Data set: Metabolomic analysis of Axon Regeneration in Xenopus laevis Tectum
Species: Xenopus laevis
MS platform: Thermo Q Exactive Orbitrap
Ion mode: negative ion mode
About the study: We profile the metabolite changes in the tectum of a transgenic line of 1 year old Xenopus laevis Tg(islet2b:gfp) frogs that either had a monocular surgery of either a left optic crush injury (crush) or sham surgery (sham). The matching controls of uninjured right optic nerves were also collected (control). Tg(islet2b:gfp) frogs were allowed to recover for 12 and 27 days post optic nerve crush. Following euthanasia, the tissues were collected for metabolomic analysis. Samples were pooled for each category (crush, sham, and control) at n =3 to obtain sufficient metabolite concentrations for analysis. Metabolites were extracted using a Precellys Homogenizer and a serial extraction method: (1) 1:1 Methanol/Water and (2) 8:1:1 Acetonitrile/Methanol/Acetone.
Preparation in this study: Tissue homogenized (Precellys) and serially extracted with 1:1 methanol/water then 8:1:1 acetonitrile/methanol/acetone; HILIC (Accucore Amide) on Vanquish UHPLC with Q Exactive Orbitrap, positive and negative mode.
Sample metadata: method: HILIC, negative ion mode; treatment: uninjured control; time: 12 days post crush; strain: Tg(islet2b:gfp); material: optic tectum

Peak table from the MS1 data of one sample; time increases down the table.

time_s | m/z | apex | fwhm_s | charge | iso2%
245 | 309.9586 | 8.5e3 | 12 | - | -
245 | 588.3310 | 8.2e3 | 13 | - | -
245 | 224.9825 | 8.0e3 | 13 | - | -
245 | 541.3347 | 7.7e3 | 16 | - | -
245 | 180.8128 | 7.6e3 | 4 | - | -
245 | 203.9468 | 6.9e3 | 4 | - | -
245 | 197.8814 | 6.8e3 | 5 | - | -
245 | 201.1160 | 6.3e3 | 4 | - | -
245 | 384.9362 | 5.7e3 | 6 | - | -
245 | 105.0174 | 5.2e3 | 10 | - | -
245 | 578.3022 | 4.9e3 | 9 | - | -
245 | 224.8266 | 4.5e3 | 5 | - | -
246 | 125.8993 | 6.9e4 | 8 | - | -
246 | 156.0559 | 6.8e4 | 8 | 1 | -
246 | 195.8043 | 3.1e4 | 21 | - | -
246 | 135.0749 | 2.4e4 | 13 | - | -
246 | 182.9880 | 1.7e4 | 8 | - | -
246 | 145.9408 | 8.7e3 | 18 | - | -
246 | 135.9120 | 6.1e3 | 16 | - | -
246 | 238.8582 | 6.0e3 | 14 | - | -
246 | 87.7117 | 5.5e3 | 22 | - | -
247 | 197.8025 | 7.1e4 | 5 | - | -
247 | 172.8672 | 6.2e4 | 7 | - | -
247 | 232.1091 | 5.8e4 | 8 | 1 | -
247 | 125.8981 | 5.5e4 | 8 | - | -
247 | 182.8961 | 3.4e4 | 7 | - | -
247 | 180.9726 | 3.3e4 | 8 | - | -
247 | 172.0936 | 2.9e4 | 8 | - | -
247 | 204.9436 | 2.2e4 | 8 | - | -
247 | 112.9823 | 2.1e4 | 7 | - | -
247 | 136.9089 | 1.9e4 | 6 | - | -
247 | 259.0501 | 1.7e4 | 9 | - | -
247 | 199.7981 | 1.5e4 | 8 | - | -
247 | 128.9319 | 1.5e4 | 14 | - | -
247 | 218.0878 | 1.4e4 | 12 | - | -
247 | 128.8771 | 1.4e4 | 14 | - | -
247 | 107.9846 | 1.3e4 | 21 | - | -
247 | 174.8643 | 1.3e4 | 8 | - | -
247 | 293.1763 | 1.3e4 | 9 | - | -
247 | 118.0135 | 1.2e4 | 8 | - | -
247 | 188.9327 | 1.1e4 | 10 | - | -
247 | 180.0521 | 1.1e4 | 8 | - | -
247 | 153.9913 | 1.0e4 | 20 | - | -
247 | 184.8860 | 9.5e3 | 9 | - | -
247 | 160.8364 | 9.5e3 | 10 | - | -
247 | 118.0036 | 9.2e3 | 14 | - | -
247 | 316.9483 | 9.0e3 | 9 | - | -
247 | 267.8483 | 8.3e3 | 8 | - | -
247 | 260.8163 | 7.9e3 | 8 | - | -
247 | 168.8749 | 7.9e3 | 6 | - | -
247 | 231.0710 | 7.8e3 | 18 | - | -
247 | 138.0046 | 6.5e3 | 8 | - | -
247 | 635.6175 | 5.3e3 | 15 | - | -
247 | 131.0340 | 4.0e3 | 15 | - | -
248 | 178.9766 | 6.3e4 | 12 | - | -
248 | 352.0728 | 2.1e4 | 12 | - | -
248 | 336.0782 | 1.8e4 | 9 | - | -
248 | 262.9762 | 8.1e3 | 13 | - | -
248 | 84.9894 | 7.0e3 | 15 | - | -
248 | 368.0843 | 6.4e3 | 18 | - | -
248 | 208.9875 | 5.9e3 | 15 | - | -
248 | 312.9732 | 5.0e3 | 17 | - | -
248 | 362.9700 | 4.3e3 | 18 | - | -
249 | 68.9944 | 6.8e4 | 10 | - | -
249 | 197.8137 | 6.0e4 | 15 | - | -
249 | 199.7996 | 5.5e4 | 8 | - | -
249 | 172.0924 | 5.5e4 | 4 | 1 | 47
249 | 199.8090 | 5.0e4 | 8 | - | -
249 | 258.8192 | 4.5e4 | 6 | - | -
249 | 253.8269 | 3.9e4 | 5 | - | -
249 | 144.9909 | 3.9e4 | 34 | - | -
249 | 135.9700 | 3.7e4 | 3 | - | -
249 | 256.8220 | 3.6e4 | 12 | - | -
249 | 238.0930 | 3.3e4 | 4 | - | -
249 | 139.0010 | 3.0e4 | 14 | - | -
249 | 197.8011 | 2.8e4 | 8 | - | -
249 | 206.0125 | 2.7e4 | 15 | - | -
249 | 173.0937 | 2.6e4 | 8 | - | -
249 | 386.0751 | 2.6e4 | 14 | - | -
249 | 228.9939 | 2.5e4 | 14 | - | -
249 | 114.0163 | 2.5e4 | 16 | - | -
249 | 261.8133 | 2.5e4 | 6 | - | -
249 | 194.9882 | 2.2e4 | 29 | - | -
249 | 293.0896 | 2.2e4 | 16 | - | -
249 | 125.8719 | 2.1e4 | 4 | - | -
249 | 556.3181 | 2.1e4 | 16 | 1 | 40
249 | 299.8664 | 2.1e4 | 6 | - | -
249 | 208.0590 | 2.1e4 | 19 | - | -
249 | 297.8694 | 2.0e4 | 7 | - | -
249 | 172.0656 | 1.8e4 | 12 | - | -
249 | 164.9267 | 1.8e4 | 7 | - | -
249 | 172.0969 | 1.7e4 | 10 | - | -
249 | 211.0583 | 1.7e4 | 6 | - | -
249 | 129.0547 | 1.7e4 | 13 | - | -
249 | 164.0040 | 1.6e4 | 6 | - | -
249 | 321.1030 | 1.6e4 | 9 | - | -
249 | 197.7331 | 1.5e4 | 15 | - | -
249 | 265.8513 | 1.5e4 | 8 | - | -
249 | 237.0994 | 1.5e4 | 8 | - | -
249 | 219.8450 | 1.5e4 | 7 | - | -
249 | 197.8199 | 1.4e4 | 7 | - | -
249 | 121.0033 | 1.4e4 | 8 | - | -
249 | 220.8141 | 1.4e4 | 9 | - | -
249 | 223.0834 | 1.3e4 | 5 | - | -
249 | 308.1717 | 1.3e4 | 13 | - | -
249 | 303.0505 | 1.3e4 | 6 | - | -
249 | 148.9502 | 1.2e4 | 4 | - | -
249 | 287.0782 | 1.2e4 | 9 | - | -
249 | 197.8232 | 1.2e4 | 13 | - | -
249 | 528.2866 | 1.1e4 | 10 | - | -
249 | 127.8689 | 1.1e4 | 7 | - | -
249 | 110.8979 | 1.1e4 | 7 | - | -
249 | 135.0190 | 1.1e4 | 13 | - | -
249 | 140.9118 | 9.9e3 | 7 | - | -
249 | 119.9928 | 9.7e3 | 9 | - | -
249 | 311.1690 | 9.4e3 | 9 | - | -
249 | 129.0183 | 9.3e3 | 6 | - | -
249 | 422.2306 | 8.7e3 | 9 | - | -
249 | 164.1016 | 8.7e3 | 15 | - | -
249 | 257.0467 | 8.5e3 | 5 | - | -
249 | 258.9849 | 7.7e3 | 30 | - | -
249 | 602.3027 | 7.5e3 | 10 | - | -
249 | 159.0656 | 7.5e3 | 8 | - | -
249 | 181.8385 | 7.1e3 | 14 | - | -
249 | 329.1317 | 6.8e3 | 8 | - | -
249 | 301.8634 | 6.3e3 | 8 | - | -
249 | 170.0715 | 6.3e3 | 8 | - | -
249 | 180.9887 | 6.0e3 | 8 | - | -
249 | 157.9668 | 4.7e3 | 12 | - | -
249 | 90.9883 | 4.6e3 | 15 | - | -
249 | 339.2001 | 4.5e3 | 15 | - | -
250 | 107.9927 | 3.1e4 | 15 | - | -
250 | 87.7134 | 7.5e3 | 14 | - | -
251 | 309.1016 | 9.9e3 | 21 | - | -
252 | 163.8462 | 2.3e4 | 13 | - | -
253 | 84.0078 | 1.0e4 | 23 | - | -
253 | 87.7158 | 9.4e3 | 22 | - | -
255 | 157.8623 | 2.3e4 | 12 | - | -
255 | 171.0072 | 1.7e4 | 18 | - | -
255 | 159.8592 | 1.6e4 | 15 | - | -
255 | 218.8170 | 1.5e4 | 14 | - | -
255 | 170.0232 | 1.5e4 | 5 | - | -
255 | 87.7168 | 1.2e4 | 9 | - | -
255 | 154.8977 | 1.2e4 | 6 | - | -
255 | 789.4412 | 1.2e4 | 6 | - | -
255 | 117.9999 | 9.7e3 | 12 | - | -
255 | 199.8334 | 9.0e3 | 19 | - | -
255 | 195.8377 | 8.9e3 | 12 | - | -
255 | 197.7776 | 8.3e3 | 20 | - | -
255 | 145.0497 | 7.5e3 | 25 | - | -
255 | 288.0882 | 7.2e3 | 16 | - | -
257 | 208.8369 | 1.5e4 | 18 | - | -
258 | 181.8368 | 7.0e4 | 8 | - | -
258 | 568.2687 | 6.9e4 | 25 | 1 | -
258 | 199.7996 | 6.8e4 | 8 | - | -
258 | 177.8442 | 6.3e4 | 9 | - | -
258 | 223.8493 | 5.9e4 | 5 | - | -
258 | 160.8385 | 5.6e4 | 9 | - | -
258 | 179.8413 | 5.6e4 | 8 | - | -
258 | 203.8440 | 5.5e4 | 5 | - | -
258 | 92.9268 | 4.8e4 | 4 | - | -
258 | 161.8491 | 4.0e4 | 15 | - | -
258 | 137.0082 | 4.0e4 | 14 | - | -
258 | 178.0393 | 3.8e4 | 5 | - | -
258 | 209.0614 | 3.7e4 | 5 | - | -
258 | 94.9239 | 3.6e4 | 5 | - | -
258 | 163.8462 | 3.5e4 | 6 | - | -
258 | 252.1089 | 3.4e4 | 12 | - | -
258 | 165.0004 | 3.3e4 | 6 | - | -
258 | 102.9556 | 3.3e4 | 4 | - | -
258 | 224.0772 | 2.9e4 | 15 | - | -
258 | 206.8398 | 2.4e4 | 5 | - | -
258 | 211.8305 | 2.3e4 | 18 | - | -
258 | 126.9793 | 2.2e4 | 5 | - | -
258 | 88.0028 | 2.2e4 | 12 | - | -
258 | 182.0219 | 2.0e4 | 17 | - | -
258 | 94.9894 | 2.0e4 | 4 | - | -
258 | 70.9448 | 1.9e4 | 3 | - | -
258 | 89.0232 | 1.7e4 | 12 | - | -
258 | 105.9593 | 1.6e4 | 6 | - | -
258 | 75.0075 | 1.4e4 | 5 | - | -
258 | 199.7956 | 1.4e4 | 5 | - | -
258 | 87.7139 | 1.4e4 | 19 | - | -
258 | 879.1752 | 1.4e4 | 8 | - | -
258 | 129.0547 | 1.3e4 | 9 | - | -
258 | 219.0903 | 1.3e4 | 5 | - | -
258 | 118.9297 | 1.2e4 | 10 | - | -
258 | 409.1918 | 1.2e4 | 9 | - | -
258 | 395.1758 | 1.2e4 | 5 | - | -
258 | 265.1481 | 1.2e4 | 7 | - | -
258 | 898.3385 | 1.1e4 | 9 | - | -
258 | 530.3023 | 1.1e4 | 20 | - | -
258 | 131.0356 | 1.1e4 | 8 | - | -
258 | 119.9928 | 1.1e4 | 7 | - | -
258 | 165.8432 | 9.8e3 | 13 | - | -
258 | 267.9531 | 9.6e3 | 12 | - | -
258 | 140.9852 | 9.4e3 | 20 | - | -
258 | 993.3430 | 9.0e3 | 7 | - | -
258 | 117.0196 | 8.5e3 | 10 | - | -
258 | 121.0033 | 8.0e3 | 7 | - | -
258 | 162.8436 | 7.2e3 | 10 | - | -
258 | 87.0075 | 5.5e3 | 8 | - | -
259 | 179.8395 | 6.5e4 | 6 | - | -
259 | 215.8682 | 2.7e4 | 10 | - | -
259 | 217.8653 | 2.4e4 | 6 | - | -
259 | 384.1608 | 1.4e4 | 8 | - | -
260 | 156.0558 | 2.6e4 | 3 | - | -
260 | 183.8340 | 2.2e4 | 10 | - | -
260 | 146.9377 | 2.1e4 | 4 | - | -
260 | 497.7267 | 1.3e4 | 8 | - | -
260 | 194.9147 | 7.7e3 | 5 | - | -
264 | 178.9766 | 3.9e4 | 7 | - | -
266 | 190.9280 | 6.2e4 | 5 | - | -
266 | 262.9762 | 5.3e3 | 21 | - | -
266 | 226.9781 | 4.4e3 | 6 | - | -
267 | 173.0844 | 5.3e4 | 5 | - | -
267 | 186.0711 | 4.0e4 | 7 | - | -
267 | 91.0255 | 1.6e4 | 13 | - | -
267 | 197.8816 | 1.4e4 | 10 | - | -
267 | 90.9790 | 1.3e4 | 10 | - | -
267 | 195.1063 | 1.3e4 | 14 | - | -
267 | 91.0114 | 1.1e4 | 4 | - | -
267 | 879.1757 | 1.1e4 | 10 | - | -
267 | 195.7366 | 9.9e3 | 12 | - | -
267 | 195.8395 | 7.9e3 | 3 | - | -
267 | 90.9856 | 4.2e3 | 4 | - | -
268 | 102.9557 | 2.0e4 | 4 | - | -
268 | 87.7161 | 1.3e4 | 4 | - | -
268 | 789.4285 | 1.3e4 | 6 | - | -
268 | 164.8320 | 9.4e3 | 9 | - | -
268 | 87.7146 | 8.8e3 | 8 | - | -
268 | 313.1227 | 5.3e3 | 7 | - | -
270 | 92.9268 | 2.3e4 | 7 | - | -
270 | 94.9239 | 2.1e4 | 5 | - | -
270 | 265.8513 | 1.4e4 | 15 | - | -
270 | 225.8464 | 1.3e4 | 8 | - | -
270 | 189.8689 | 7.6e3 | 13 | - | -
270 | 293.1762 | 5.5e3 | 16 | - | -
270 | 70.9448 | 5.0e3 | 13 | - | -
270 | 122.8932 | 4.9e3 | 14 | - | -
271 | 203.8441 | 6.7e4 | 5 | - | -
271 | 172.8673 | 6.4e4 | 5 | - | -
271 | 172.0912 | 4.6e4 | 5 | 1 | -
271 | 383.1575 | 4.2e4 | 16 | - | -
271 | 179.8397 | 3.2e4 | 4 | - | -
271 | 128.9586 | 3.1e4 | 6 | - | -
271 | 178.0393 | 3.0e4 | 5 | - | -
271 | 215.8683 | 2.8e4 | 5 | - | -
271 | 232.1091 | 2.6e4 | 6 | - | -
271 | 209.0614 | 2.5e4 | 5 | - | -
271 | 208.8369 | 2.5e4 | 8 | - | -
271 | 182.8961 | 2.3e4 | 5 | - | -
271 | 260.1407 | 2.3e4 | 5 | - | -
271 | 125.8720 | 2.1e4 | 7 | - | -
271 | 126.8800 | 1.7e4 | 4 | - | -
271 | 253.8270 | 1.5e4 | 5 | - | -
271 | 183.8340 | 1.5e4 | 9 | - | -
271 | 256.8219 | 1.5e4 | 5 | - | -
271 | 300.0969 | 1.4e4 | 5 | - | -
271 | 88.0028 | 1.4e4 | 10 | - | -
271 | 172.0938 | 1.1e4 | 13 | - | -
271 | 89.0232 | 1.1e4 | 13 | - | -
271 | 110.9989 | 1.1e4 | 8 | - | -
271 | 267.8482 | 1.0e4 | 14 | - | -
271 | 219.0904 | 9.6e3 | 5 | - | -
271 | 118.0037 | 9.0e3 | 6 | - | -
271 | 220.8141 | 8.6e3 | 8 | - | -
271 | 594.3226 | 8.4e3 | 6 | - | -
271 | 267.9531 | 7.2e3 | 6 | - | -
271 | 131.0352 | 7.0e3 | 8 | - | -
271 | 87.7128 | 6.9e3 | 9 | - | -
272 | 161.8492 | 7.2e4 | 5 | - | -
272 | 163.8462 | 5.6e4 | 5 | - | -
272 | 199.8000 | 4.9e4 | 3 | - | -
272 | 181.8368 | 4.7e4 | 5 | - | -
272 | 189.9311 | 4.3e4 | 16 | - | -
272 | 231.9316 | 3.9e4 | 5 | - | -
272 | 138.8593 | 3.9e4 | 3 | - | -
272 | 157.8623 | 3.6e4 | 5 | - | -
272 | 156.0560 | 3.4e4 | 5 | - | -
272 | 180.9725 | 3.3e4 | 6 | - | -
272 | 248.9607 | 2.3e4 | 9 | - | -
272 | 224.0772 | 2.3e4 | 8 | - | -
272 | 151.0253 | 2.2e4 | 5 | - | -
272 | 159.8593 | 2.2e4 | 8 | - | -
272 | 181.8386 | 2.2e4 | 8 | - | -
272 | 423.2075 | 2.2e4 | 5 | - | -
272 | 217.8599 | 2.1e4 | 8 | - | -
272 | 246.1250 | 2.0e4 | 5 | - | -
272 | 165.8433 | 2.0e4 | 14 | - | -
272 | 257.0530 | 1.9e4 | 5 | - | -
272 | 210.0711 | 1.7e4 | 5 | - | -
272 | 258.8192 | 1.5e4 | 9 | - | -
272 | 228.9940 | 1.4e4 | 12 | - | -
272 | 135.0749 | 1.4e4 | 5 | - | -
272 | 127.8691 | 1.4e4 | 8 | - | -
272 | 199.7952 | 1.2e4 | 3 | - | -
272 | 134.0463 | 1.2e4 | 4 | - | -
272 | 184.8860 | 1.2e4 | 8 | - | -
272 | 251.1151 | 1.1e4 | 15 | - | -
272 | 182.0220 | 1.1e4 | 5 | - | -
272 | 108.9009 | 1.1e4 | 9 | - | -
272 | 199.7291 | 1.1e4 | 8 | - | -
272 | 172.0646 | 1.0e4 | 6 | - | -
272 | 87.7134 | 1.0e4 | 3 | - | -
272 | 75.0075 | 1.0e4 | 9 | - | -
272 | 153.9914 | 1.0e4 | 5 | - | -
272 | 170.9437 | 9.5e3 | 9 | - | -
272 | 172.0271 | 9.5e3 | 7 | - | -
272 | 129.0184 | 9.4e3 | 9 | - | -
272 | 223.0835 | 9.4e3 | 9 | - | -
272 | 199.7929 | 9.0e3 | 7 | - | -
272 | 148.9495 | 8.6e3 | 7 | - | -
272 | 138.0187 | 7.5e3 | 7 | - | -
272 | 199.8326 | 6.7e3 | 20 | - | -
272 | 329.1528 | 6.5e3 | 25 | - | -
272 | 422.2303 | 6.2e3 | 13 | - | -
272 | 135.9120 | 5.7e3 | 9 | - | -
272 | 125.8832 | 5.6e3 | 16 | - | -
272 | 192.0510 | 5.3e3 | 8 | - | -
272 | 201.0645 | 4.6e3 | 12 | - | -
272 | 318.0875 | 4.1e3 | 10 | - | -
273 | 87.7161 | 5.9e3 | 27 | - | -
276 | 195.8059 | 6.9e4 | 16 | - | -
276 | 203.8440 | 6.9e4 | 6 | - | -
276 | 163.8462 | 4.3e4 | 6 | - | -
276 | 172.0912 | 3.7e4 | 7 | - | -
276 | 211.8306 | 3.5e4 | 6 | - | -
276 | 157.8623 | 2.6e4 | 5 | - | -
276 | 217.8598 | 1.6e4 | 5 | - | -
276 | 159.8594 | 1.6e4 | 6 | - | -
276 | 391.1893 | 1.1e4 | 5 | - | -
276 | 91.0114 | 8.8e3 | 8 | - | -
276 | 186.0014 | 6.5e3 | 12 | - | -
276 | 993.3503 | 6.3e3 | 6 | - | -
276 | 518.0746 | 5.6e3 | 12 | - | -
276 | 80.9748 | 5.5e3 | 9 | - | -
277 | 87.7161 | 8.3e3 | 16 | - | -
278 | 261.8134 | 8.4e3 | 13 | - | -
278 | 195.8373 | 8.1e3 | 16 | - | -
278 | 275.8244 | 6.9e3 | 7 | - | -
278 | 172.1111 | 6.3e3 | 10 | - | -
278 | 191.0001 | 5.2e3 | 20 | - | -
278 | 172.0965 | 4.9e3 | 12 | - | -
278 | 144.9766 | 4.8e3 | 15 | - | -
278 | 424.2110 | 4.8e3 | 8 | - | -
278 | 288.0879 | 4.7e3 | 9 | - | -
278 | 197.7570 | 4.5e3 | 6 | - | -
278 | 131.0348 | 4.4e3 | 14 | - | -
280 | 556.3179 | 5.2e3 | 4 | - | -
282 | 339.2001 | 4.0e3 | 8 | - | -
283 | 160.8377 | 1.2e4 | 12 | - | -
284 | 102.9556 | 2.3e4 | 4 | - | -
284 | 162.8350 | 1.5e4 | 13 | - | -
285 | 197.8339 | 1.7e4 | 7 | - | -
285 | 195.7824 | 1.4e4 | 6 | - | -
285 | 90.9934 | 1.3e4 | 10 | - | -
285 | 91.0112 | 1.2e4 | 5 | - | -
285 | 172.0638 | 1.0e4 | 7 | - | -
285 | 172.1094 | 9.7e3 | 7 | - | -
285 | 121.0284 | 7.9e3 | 12 | - | -
285 | 199.7751 | 7.5e3 | 9 | - | -
285 | 128.9982 | 5.0e3 | 6 | - | -
286 | 197.8035 | 7.2e4 | 10 | - | -
286 | 184.0741 | 5.2e4 | 9 | - | -
286 | 125.8981 | 4.6e4 | 6 | - | -
286 | 68.9944 | 4.1e4 | 4 | - | -
286 | 197.8010 | 2.8e4 | 6 | - | -
286 | 172.0833 | 2.4e4 | 7 | - | -
286 | 186.0711 | 2.0e4 | 10 | - | -
286 | 179.8397 | 1.6e4 | 10 | - | -
286 | 135.9700 | 1.4e4 | 10 | - | -
286 | 118.9297 | 8.1e3 | 5 | - | -
286 | 154.8977 | 7.9e3 | 9 | - | -
286 | 122.8932 | 6.4e3 | 10 | - | -
286 | 201.7961 | 5.7e3 | 21 | - | -
286 | 131.0353 | 4.6e3 | 14 | - | -
286 | 182.8994 | 4.5e3 | 12 | - | -
287 | 259.8166 | 7.6e4 | 6 | - | -
287 | 161.8491 | 7.2e4 | 4 | - | -
287 | 163.8463 | 6.8e4 | 4 | - | -
287 | 258.0467 | 6.2e4 | 20 | - | -
287 | 138.8592 | 5.6e4 | 6 | - | -
287 | 501.7208 | 5.5e4 | 6 | - | -
287 | 84.9500 | 5.4e4 | 7 | - | -
287 | 189.9311 | 5.1e4 | 5 | - | -
287 | 197.8136 | 4.9e4 | 6 | - | -
287 | 199.8093 | 4.5e4 | 19 | - | -
287 | 157.8623 | 4.2e4 | 4 | - | -
287 | 211.8306 | 4.1e4 | 4 | - | -
287 | 128.9586 | 3.3e4 | 5 | - | -
287 | 182.8961 | 3.3e4 | 6 | - | -
287 | 215.8683 | 3.3e4 | 5 | - | -
287 | 92.9268 | 3.2e4 | 7 | - | -
287 | 146.9378 | 3.1e4 | 14 | - | -
287 | 174.9554 | 3.1e4 | 22 | - | -
287 | 171.8704 | 3.0e4 | 6 | - | -
287 | 265.8513 | 3.0e4 | 4 | - | -
287 | 206.8399 | 2.9e4 | 5 | - | -
287 | 179.9022 | 2.9e4 | 36 | - | -
